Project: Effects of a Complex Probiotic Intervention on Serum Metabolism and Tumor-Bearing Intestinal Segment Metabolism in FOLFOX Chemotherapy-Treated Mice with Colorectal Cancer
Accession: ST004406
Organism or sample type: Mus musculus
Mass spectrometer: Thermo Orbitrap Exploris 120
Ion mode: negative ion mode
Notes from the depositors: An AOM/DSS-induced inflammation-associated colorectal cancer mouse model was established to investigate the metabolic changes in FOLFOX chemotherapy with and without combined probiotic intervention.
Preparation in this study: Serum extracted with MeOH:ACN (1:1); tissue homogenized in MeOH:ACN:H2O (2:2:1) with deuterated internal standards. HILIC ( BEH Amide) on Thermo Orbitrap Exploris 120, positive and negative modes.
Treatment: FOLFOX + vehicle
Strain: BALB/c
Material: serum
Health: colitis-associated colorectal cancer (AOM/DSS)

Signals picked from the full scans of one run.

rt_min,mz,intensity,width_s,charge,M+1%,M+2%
1.58,820.334,1.2e5,9,-,-,-
1.58,1077.272,1.2e5,5,-,-,-
1.58,496.992,1.2e5,5,-,-,-
1.58,1160.513,1.1e5,7,-,-,-
1.59,94.183,4.9e5,6,-,-,-
1.59,87.972,4.4e5,31,-,-,-
1.59,978.678,4.2e5,30,-,-,-
1.59,905.600,3.3e5,9,1,52,74
1.59,945.257,3.2e5,29,-,-,-
1.59,797.646,3.0e5,9,-,-,-
1.59,1010.759,2.8e5,21,2,104,-
1.59,929.760,2.3e5,24,-,-,-
1.59,470.279,1.8e5,6,-,-,-
1.59,1170.270,1.5e5,18,1,115,-
1.59,167.034,1.3e5,4,-,-,-
1.59,836.340,1.2e5,12,-,-,-
1.59,307.050,1.2e5,4,-,-,-
1.59,661.326,1.0e5,5,-,-,-
1.59,729.334,9.8e4,5,-,-,-
1.59,1011.510,9.5e4,6,-,-,-
1.60,1079.013,2.6e5,21,-,-,-
1.60,94.294,2.4e5,11,-,-,-
1.60,891.505,2.2e5,9,2,68,-
1.60,1050.514,2.0e5,7,1,98,-
1.60,1031.017,1.9e5,23,-,-,-
1.60,1157.018,1.8e5,22,-,-,-
1.60,1020.005,1.8e5,6,-,-,-
1.60,942.760,1.6e5,25,-,-,-
1.60,929.004,1.6e5,6,1,77,-
1.60,821.002,1.5e5,9,-,-,-
1.60,1056.004,1.3e5,9,-,-,-
1.60,782.504,1.3e5,5,-,-,-
1.60,941.014,1.3e5,4,-,-,-
1.60,1009.267,1.2e5,7,2,119,-
1.60,94.070,1.2e5,5,-,-,-
1.60,94.405,1.1e5,5,-,-,-
1.60,356.981,1.1e5,6,-,-,-
1.61,833.628,1.3e6,9,-,-,-
1.61,835.631,6.2e5,8,1,38,22
1.61,815.581,2.7e5,11,-,-,-
1.61,918.007,2.7e5,29,1,89,-
1.61,1172.766,2.5e5,11,-,-,-
1.61,93.959,2.3e5,11,-,-,-
1.61,921.572,2.2e5,10,1,52,84
1.61,916.011,2.0e5,23,-,-,-
1.61,1185.519,2.0e5,23,-,-,-
1.61,984.004,1.9e5,29,-,-,-
1.61,903.588,1.8e5,10,-,-,-
1.61,1103.520,1.7e5,9,-,-,-
1.61,1145.267,1.6e5,26,-,-,-
1.61,1144.267,1.3e5,9,-,-,-
1.61,137.024,1.3e5,9,-,-,-
1.61,798.512,9.4e4,4,-,-,-
1.62,945.007,8.4e5,29,-,-,-
1.62,784.001,2.6e5,29,-,-,-
1.62,835.507,2.4e5,29,-,-,-
1.62,1159.017,1.8e5,29,2,79,-
1.62,1066.759,1.7e5,7,-,-,-
1.62,553.323,1.6e5,4,-,-,-
1.62,659.996,1.5e5,8,-,-,-
1.62,1019.007,1.2e5,5,-,-,-
1.62,108.919,1.2e5,29,-,-,-
1.62,339.209,8.7e4,6,-,-,-
1.63,944.757,3.0e5,29,1,81,66
1.63,931.258,2.8e5,29,1,85,-
1.63,1078.514,2.7e5,27,-,-,-
1.63,1080.010,2.6e5,8,-,-,-
1.63,904.256,2.4e5,26,-,-,-
1.63,1012.760,2.3e5,30,-,-,-
1.63,1065.263,1.8e5,28,-,-,-
1.63,517.988,1.5e5,5,-,-,-
1.63,839.254,1.4e5,3,-,-,-
1.63,813.483,1.4e5,4,-,-,-
1.63,851.253,1.1e5,3,-,-,-
1.64,1034.344,3.3e5,28,-,-,-
1.64,1048.684,3.2e5,30,-,-,-
1.64,309.206,3.2e5,8,-,-,-
1.64,1107.013,2.4e5,10,-,-,-
1.64,1172.268,2.4e5,27,-,-,-
1.64,1076.516,1.9e5,9,-,-,-
1.64,1146.265,1.8e5,8,-,-,-
1.64,1016.343,1.6e5,23,-,-,-
1.64,799.507,1.5e5,5,-,-,-
1.64,1184.518,1.4e5,4,-,-,-
1.64,889.510,1.3e5,4,-,-,-
1.64,130.050,1.0e5,3,-,-,-
1.65,1053.343,4.3e5,31,1,26,-
1.65,1174.263,1.1e5,8,-,-,-
1.66,222.026,9.2e5,4,-,-,-
1.66,944.508,8.3e5,29,-,-,-
1.66,244.975,2.9e5,3,-,-,-
1.66,730.499,2.4e5,27,-,-,-
1.66,186.113,1.3e5,11,-,-,-
1.66,330.480,1.1e5,3,-,-,-
1.66,605.660,9.7e4,5,-,-,-
1.68,128.035,1.9e6,15,-,-,-
1.68,172.097,1.8e6,2,-,-,-
1.68,117.055,1.2e6,3,-,-,-
1.68,81.948,9.8e5,3,-,-,-
1.68,945.506,8.2e5,29,-,-,-
1.68,980.676,5.7e5,30,-,-,-
1.68,1014.681,5.2e5,30,-,-,-
1.68,948.003,3.3e5,28,-,-,-
1.68,891.006,2.1e5,29,-,-,-
1.68,1106.514,2.0e5,9,-,-,-
1.68,319.239,1.6e5,21,-,-,-
1.69,209.031,1.8e6,3,-,-,-
1.69,82.060,1.7e6,3,-,-,-
1.69,71.014,1.7e6,3,-,-,-
1.69,579.388,1.5e6,3,-,-,-
1.69,137.035,1.1e6,3,-,-,-
1.69,149.045,1.0e6,3,-,-,-
1.69,85.063,8.8e5,2,-,-,-
1.69,273.170,8.6e5,3,-,-,-
1.69,137.986,8.2e5,3,-,-,-
1.69,99.008,5.6e5,15,-,-,-
1.69,186.076,5.1e5,3,-,-,-
1.69,85.174,4.3e5,2,-,-,-
1.69,443.256,4.0e5,7,-,-,-
1.69,133.014,3.7e5,4,-,-,-
1.69,116.035,3.4e5,13,-,-,-
1.69,219.123,3.3e5,3,-,-,-
1.69,90.027,3.2e5,8,-,-,-
1.69,105.019,2.8e5,13,-,-,-
1.69,315.208,2.7e5,23,-,-,-
1.69,831.612,2.4e5,11,-,-,-
1.70,817.597,1.7e6,3,1,54,-
1.70,779.580,1.6e6,3,1,40,37
1.70,789.566,1.5e6,3,-,-,-
1.70,136.891,1.0e6,6,-,-,-
1.70,823.523,8.4e5,4,1,40,61
1.70,144.045,8.2e5,4,-,-,-
1.70,287.089,7.9e5,3,-,-,-
1.70,834.634,7.6e5,4,-,-,-
1.70,777.567,7.3e5,6,1,56,-
1.70,716.574,6.1e5,3,-,-,-
1.70,365.088,6.0e5,3,-,-,-
1.70,739.462,5.8e5,3,-,-,-
1.70,75.008,5.5e5,11,-,-,-
1.70,296.099,5.4e5,6,-,-,-
1.70,655.423,5.4e5,3,-,-,-
1.70,84.839,5.4e5,5,-,-,-
1.70,232.975,5.1e5,3,-,-,-
1.70,332.076,5.1e5,3,-,-,-
1.70,99.045,4.9e5,3,-,-,-
1.70,711.519,4.8e5,2,-,-,-
1.70,713.560,4.5e5,3,-,-,-
1.70,303.011,3.9e5,4,-,-,-
1.70,329.151,3.9e5,8,-,-,-
1.70,163.840,3.8e5,6,-,-,-
1.70,171.056,3.7e5,3,-,-,-
1.70,119.946,3.7e5,17,-,-,-
1.70,787.550,2.9e5,3,-,-,-
1.70,821.508,2.8e5,3,-,-,-
1.70,257.067,2.8e5,9,-,-,-
1.70,157.061,2.7e5,4,-,-,-
1.70,197.021,2.7e5,40,-,-,-
1.70,79.957,2.7e5,10,-,-,-
1.70,119.034,2.4e5,20,-,-,-
1.70,299.185,2.3e5,7,-,-,-
1.70,119.975,1.9e5,3,-,-,-
1.70,213.023,1.8e5,3,-,-,-
1.70,231.027,1.8e5,6,-,-,-
1.71,395.099,2.1e6,3,-,-,-
1.71,250.107,1.6e6,3,-,-,-
1.71,883.616,1.3e6,5,1,51,-
1.71,87.008,1.3e6,3,-,-,-
1.71,790.569,1.3e6,4,-,-,-
1.71,894.632,1.1e6,2,-,-,-
1.71,82.282,1.0e6,7,-,-,-
1.71,191.019,8.8e5,14,-,-,-
1.71,884.534,8.4e5,4,1,49,-
1.71,715.572,7.9e5,5,-,-,-
1.71,122.975,6.5e5,11,-,-,-
1.71,839.498,6.1e5,5,1,52,65
1.71,165.019,6.1e5,5,-,-,-
1.71,394.102,5.2e5,3,-,-,-
1.71,195.032,5.1e5,4,-,-,-
1.71,244.082,4.9e5,13,-,-,-
1.71,227.043,4.7e5,6,-,-,-
1.71,217.029,4.2e5,8,-,-,-
1.71,271.154,4.1e5,4,-,-,-
1.71,749.534,4.1e5,5,-,-,-
1.71,267.107,4.0e5,3,-,-,-
1.71,85.029,3.4e5,13,-,-,-
1.71,871.424,3.4e5,3,-,-,-
1.71,85.285,3.4e5,3,-,-,-
1.71,184.385,2.8e5,5,-,-,-
1.71,154.947,2.7e5,13,-,-,-
1.71,200.032,2.7e5,12,-,-,-
1.71,170.081,2.5e5,3,-,-,-
1.71,81.836,2.4e5,5,-,-,-
1.71,145.050,2.4e5,7,-,-,-
1.72,373.149,8.9e5,3,-,-,-
1.72,163.060,8.8e5,7,-,-,-
1.72,84.951,7.0e5,7,-,-,-
1.72,81.724,5.8e5,7,-,-,-
1.72,785.577,4.7e5,3,-,-,-
1.72,499.245,3.9e5,18,-,-,-
1.72,822.509,3.9e5,7,-,-,-
1.72,838.484,3.8e5,7,-,-,-
1.72,815.625,3.4e5,3,-,-,-
1.72,283.067,3.3e5,12,-,-,-
1.72,163.039,3.1e5,9,-,-,-
1.72,843.657,2.8e5,3,-,-,-
1.72,187.018,2.5e5,15,-,-,-
1.72,240.035,2.3e5,3,-,-,-
1.72,294.178,2.1e5,12,-,-,-
1.72,112.015,2.1e5,3,-,-,-
1.72,852.537,1.9e5,5,-,-,-
1.72,173.008,1.7e5,5,-,-,-
1.73,112.985,9.4e5,15,-,-,-
1.73,131.034,8.3e5,15,-,-,-
1.73,345.169,7.4e5,4,-,-,-
1.73,593.370,5.1e5,4,2,92,-
1.73,869.670,4.7e5,4,1,63,-
1.73,275.102,4.2e5,3,-,-,-
1.73,205.028,3.8e5,13,-,-,-
1.73,87.735,3.7e5,4,-,-,-
1.73,147.066,3.6e5,9,-,-,-
1.73,986.549,3.6e5,3,-,-,-
1.73,381.146,3.5e5,3,-,-,-
1.73,492.772,2.9e5,3,-,-,-
1.73,142.050,2.7e5,19,-,-,-
1.73,945.561,2.6e5,3,-,-,-
1.73,133.050,2.0e5,5,-,-,-
1.73,803.630,2.0e5,3,-,-,-
1.74,871.687,1.3e6,9,1,54,19
1.74,594.378,1.1e6,5,2,75,-
1.74,726.520,9.5e5,8,-,-,-
1.74,819.537,9.2e5,7,1,48,-
1.74,223.075,8.7e5,3,-,-,-
1.74,87.045,7.2e5,8,-,-,-
1.74,129.055,6.9e5,17,-,-,-
1.74,923.594,6.7e5,5,1,43,-
1.74,415.159,5.6e5,3,-,-,-
1.74,617.271,5.1e5,14,-,-,-
1.74,82.172,3.5e5,8,-,-,-
1.74,859.601,2.8e5,5,-,-,-
1.74,861.548,2.6e5,7,-,-,-
1.74,82.393,2.2e5,5,-,-,-
1.74,520.374,1.7e5,5,-,-,-
1.74,76.394,1.4e5,4,-,-,-
1.75,577.299,2.0e6,4,-,-,-
1.75,775.593,1.7e6,5,1,43,-
1.75,214.027,1.2e6,3,-,-,-
1.75,134.061,1.1e6,3,-,-,-
1.75,580.863,6.8e5,4,-,-,-
1.75,878.600,6.3e5,3,1,56,-
1.75,605.298,6.2e5,5,-,-,-
1.75,581.870,5.7e5,3,-,-,-
1.75,835.511,4.6e5,5,-,-,-
1.75,335.100,3.4e5,5,-,-,-
1.76,188.092,1.9e6,3,-,-,-
1.76,762.542,1.8e6,8,-,-,-
1.76,182.075,1.5e6,3,-,-,-
1.76,280.235,9.9e5,21,1,19,-
1.76,219.058,9.2e5,3,-,-,-
1.76,189.058,6.3e5,3,-,-,-
1.76,139.092,6.3e5,3,-,-,-
1.76,84.843,6.2e5,5,-,-,-
1.76,744.561,5.5e5,5,1,35,-
1.76,253.216,5.3e5,84,-,-,-
1.76,84.396,4.4e5,5,-,-,-
1.76,303.144,4.1e5,3,-,-,-
1.76,184.097,4.0e5,3,-,-,-
1.76,221.055,2.7e5,3,-,-,-
1.76,236.104,2.7e5,14,-,-,-
1.76,277.216,2.3e5,10,-,-,-
1.76,866.598,2.2e5,3,-,-,-
1.76,325.183,2.1e5,10,-,-,-
1.76,233.154,1.9e5,6,-,-,-
1.76,901.542,1.9e5,8,-,-,-
1.76,190.396,1.8e5,3,-,-,-
1.76,305.247,1.7e5,5,-,-,-
1.76,760.520,1.7e5,5,-,-,-
1.76,279.242,1.4e5,4,-,-,-
1.77,176.038,1.8e6,3,-,-,-
1.77,843.580,1.5e6,5,1,40,-
1.77,181.086,6.7e5,3,-,-,-
1.77,859.555,6.3e5,5,1,38,-
1.77,208.060,6.2e5,3,-,-,-
1.77,874.662,5.6e5,3,1,59,-
1.77,130.087,3.7e5,5,-,-,-
1.77,162.022,2.5e5,3,-,-,-
1.77,819.492,2.4e5,6,-,-,-
1.77,80.391,2.4e5,6,-,-,-
1.77,919.567,2.0e5,4,-,-,-
1.77,114.056,1.5e5,7,-,-,-
1.79,94.980,1.8e6,3,-,-,-
1.79,265.118,1.3e6,3,-,-,-
1.79,116.928,1.0e6,14,-,-,-
1.79,193.061,9.7e5,3,-,-,-
1.79,750.538,9.6e5,7,-,-,-
1.79,317.159,9.3e5,3,-,-,-
1.79,531.316,5.8e5,3,-,-,-
1.79,975.571,4.2e5,3,-,-,-
1.79,83.063,3.1e5,5,-,-,-
1.79,673.525,3.0e5,7,-,-,-
1.79,727.520,2.3e5,5,-,-,-
1.79,393.263,2.2e5,5,-,-,-
1.79,159.029,2.1e5,9,-,-,-
1.79,518.359,2.1e5,3,-,-,-
1.79,237.060,1.5e5,8,-,-,-
1.80,803.588,1.1e6,3,1,43,-
1.80,614.453,1.1e6,3,1,33,-
1.80,642.483,9.7e5,3,1,50,-
1.80,701.558,9.6e5,3,1,50,-
1.80,177.040,4.8e5,11,-,-,-
1.80,566.323,4.6e5,3,-,-,-
1.80,143.034,4.3e5,3,-,-,-
1.80,816.574,3.8e5,13,-,-,-
1.80,644.497,3.5e5,3,-,-,-
1.80,113.024,3.5e5,19,-,-,-
1.80,646.370,2.9e5,3,-,-,-
1.81,629.319,1.9e6,5,-,-,-
1.81,115.040,1.6e6,10,-,-,-
1.81,666.469,1.5e6,5,1,37,-
1.81,529.299,1.3e6,3,-,-,-
1.81,457.234,1.1e6,3,-,-,-
1.81,642.426,1.1e6,5,1,39,37
1.81,492.344,9.9e5,5,1,33,-
1.81,193.050,9.9e5,4,-,-,-
1.81,481.234,8.1e5,3,-,-,-
1.81,1101.656,7.3e5,3,-,-,-
1.81,580.393,7.1e5,3,-,-,-
1.81,496.246,6.3e5,14,1,30,-
1.81,97.040,5.8e5,16,-,-,-
1.81,606.324,5.7e5,4,-,-,-
1.81,542.323,5.5e5,3,-,-,-
1.81,119.016,5.0e5,5,-,-,-
1.81,796.368,4.5e5,3,-,-,-
1.81,76.970,4.3e5,4,-,-,-
1.81,139.037,4.2e5,3,-,-,-
1.81,307.094,3.9e5,4,-,-,-
1.81,187.097,3.8e5,5,-,-,-
1.81,517.255,3.4e5,9,-,-,-
1.81,145.014,2.9e5,4,-,-,-
1.81,536.385,2.9e5,3,-,-,-
1.81,660.257,2.7e5,5,-,-,-
1.81,356.097,2.1e5,3,-,-,-
1.81,860.648,1.7e5,3,-,-,-
1.81,86.024,1.6e5,5,-,-,-
1.82,435.250,1.9e6,3,1,23,-
1.82,508.339,1.8e6,5,-,-,-
1.82,1081.688,1.3e6,4,1,49,-
1.82,626.398,7.2e5,5,1,29,-
1.82,401.208,6.7e5,3,-,-,-
1.82,624.387,6.3e5,4,-,-,-
1.82,618.288,5.5e5,3,-,-,-
1.82,131.071,5.1e5,3,-,-,-
1.82,632.264,4.7e5,3,-,-,-
1.82,463.281,4.1e5,3,-,-,-
1.82,634.262,4.0e5,3,-,-,-
1.82,607.334,3.7e5,4,-,-,-
1.82,1103.658,3.6e5,3,-,-,-
1.82,636.259,3.5e5,4,-,-,-
1.82,428.228,3.3e5,3,-,-,-
1.82,215.023,3.2e5,3,-,-,-
1.82,135.894,3.0e5,16,-,-,-
1.82,614.275,2.9e5,3,-,-,-
1.82,459.250,2.9e5,3,-,-,-
1.82,643.309,2.6e5,3,-,-,-
1.82,628.409,2.6e5,3,-,-,-
1.82,121.029,2.4e5,12,-,-,-
1.82,669.445,2.3e5,3,-,-,-
1.82,565.361,2.3e5,3,-,-,-
1.82,151.947,1.5e5,6,-,-,-
1.83,1077.657,1.8e6,3,1,57,80
1.83,257.011,9.4e5,4,-,-,-
1.83,1075.634,9.0e5,5,1,100,-
1.83,506.324,7.9e5,5,1,30,-
1.83,146.965,7.5e5,6,-,-,-
1.83,514.305,6.9e5,4,-,-,-
1.83,182.012,6.3e5,3,-,-,-
1.83,211.108,4.9e5,9,-,-,-
1.83,640.334,4.9e5,5,-,-,-
1.83,259.012,4.8e5,5,-,-,-
1.83,628.232,4.4e5,3,-,-,-
1.83,664.452,3.7e5,4,-,-,-
1.83,600.328,3.6e5,5,-,-,-
1.83,652.454,3.2e5,4,-,-,-
1.83,134.865,3.0e5,43,-,-,-
1.83,1104.675,2.9e5,4,-,-,-
1.83,325.079,2.9e5,3,-,-,-
1.83,640.412,2.8e5,5,-,-,-
1.83,240.035,2.4e5,3,-,-,-
1.83,192.958,2.4e5,11,-,-,-
1.83,863.635,2.1e5,4,-,-,-
1.83,865.648,2.1e5,7,-,-,-
1.83,1106.744,2.0e5,3,-,-,-
1.83,272.088,2.0e5,11,-,-,-
1.83,154.036,1.5e5,4,-,-,-
1.84,1053.658,2.0e6,5,1,52,34
1.84,538.350,1.3e6,5,1,29,-
1.84,409.235,1.2e6,5,1,24,-
1.84,273.170,1.2e6,3,-,-,-
1.84,544.315,1.1e6,5,1,27,37
1.84,638.438,1.1e6,5,1,38,-
1.84,1101.711,7.6e5,3,-,-,-
